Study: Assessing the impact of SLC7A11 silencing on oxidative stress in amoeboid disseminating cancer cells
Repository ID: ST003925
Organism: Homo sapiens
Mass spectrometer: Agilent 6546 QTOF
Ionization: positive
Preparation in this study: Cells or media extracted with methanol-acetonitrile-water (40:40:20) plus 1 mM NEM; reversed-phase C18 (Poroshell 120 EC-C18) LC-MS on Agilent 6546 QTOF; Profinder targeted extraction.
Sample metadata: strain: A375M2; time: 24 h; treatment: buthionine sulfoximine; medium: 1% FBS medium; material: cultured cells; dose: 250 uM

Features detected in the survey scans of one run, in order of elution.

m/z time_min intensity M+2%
661.152 9.52 8.5e3 -
621.863 9.52 8.0e3 -
493.202 9.52 7.4e3 -
491.098 9.52 7.3e3 -
333.070 9.52 7.1e3 -
550.999 9.52 6.6e3 -
112.978 9.52 5.6e3 -
377.144 9.52 5.5e3 -
792.923 9.52 5.2e3 -
122.045 9.53 3.1e4 -
512.090 9.53 1.6e4 -
496.113 9.53 1.6e4 -
566.977 9.53 1.4e4 -
124.060 9.53 8.3e3 -
677.129 9.53 8.3e3 -
112.006 9.53 7.1e3 -
433.202 9.53 6.4e3 -
671.111 9.53 5.4e3 -
555.361 9.55 2.8e4 -
246.169 9.55 2.2e4 -
183.015 9.55 5.8e3 -
114.091 9.57 1.8e4 -
212.040 9.57 6.2e3 -
497.255 9.57 6.1e3 -
289.124 9.57 5.5e3 -
982.579 9.58 9.9e3 27
335.149 9.58 5.6e3 -
491.793 9.58 5.1e3 -
181.065 9.60 1.7e4 -
372.121 9.60 1.2e4 -
251.101 9.60 5.6e3 -
351.091 9.62 2.4e4 -
134.059 9.62 2.4e4 -
521.037 9.62 2.1e4 -
696.534 9.62 2.1e4 -
120.044 9.62 1.4e4 -
119.049 9.62 1.2e4 -
345.076 9.62 1.2e4 -
696.998 9.62 9.7e3 -
543.018 9.62 9.5e3 -
147.043 9.62 8.4e3 -
105.044 9.62 8.2e3 -
359.762 9.62 7.8e3 -
108.055 9.62 7.0e3 -
105.953 9.62 6.1e3 -
558.984 9.62 5.3e3 -
106.064 9.62 5.2e3 -
505.061 9.62 5.2e3 -
453.207 9.63 3.3e4 11
229.063 9.63 3.0e4 -
349.258 9.63 1.7e4 -
259.114 9.63 7.0e3 -
392.139 9.63 6.8e3 -
391.080 9.63 5.4e3 -
507.048 9.63 5.0e3 -
249.156 9.65 1.2e4 -
643.411 9.65 5.8e3 -
671.342 9.65 5.2e3 -
195.112 9.67 2.0e4 -
351.167 9.67 1.1e4 -
320.120 9.67 1.0e4 -
208.132 9.67 8.7e3 -
298.138 9.67 8.0e3 -
248.163 9.67 7.2e3 -
153.065 9.68 2.1e4 -
438.269 9.68 1.6e4 -
155.117 9.68 1.4e4 -
141.065 9.68 1.3e4 -
386.112 9.68 8.6e3 -
565.281 9.68 7.3e3 -
568.083 9.68 6.6e3 -
249.083 9.70 2.9e4 -
392.121 9.70 2.4e4 -
155.081 9.70 2.1e4 -
128.070 9.70 2.0e4 -
169.132 9.70 1.5e4 -
483.151 9.70 1.5e4 -
143.081 9.70 1.5e4 -
457.043 9.70 1.5e4 -
281.080 9.70 1.1e4 -
215.138 9.70 9.4e3 -
584.049 9.70 8.9e3 -
139.086 9.70 8.6e3 -
110.059 9.70 8.1e3 -
124.075 9.70 7.9e3 -
479.024 9.70 7.5e3 -
225.085 9.70 6.6e3 -
185.091 9.70 6.1e3 -
209.091 9.70 6.0e3 -
340.258 9.72 2.9e4 -
297.086 9.72 2.8e4 -
669.487 9.72 1.9e4 -
231.095 9.72 1.6e4 -
772.093 9.72 1.4e4 -
319.068 9.72 1.4e4 -
304.094 9.72 1.2e4 -
596.132 9.72 1.2e4 -
489.014 9.72 1.1e4 -
337.026 9.72 9.5e3 -
247.110 9.72 8.7e3 -
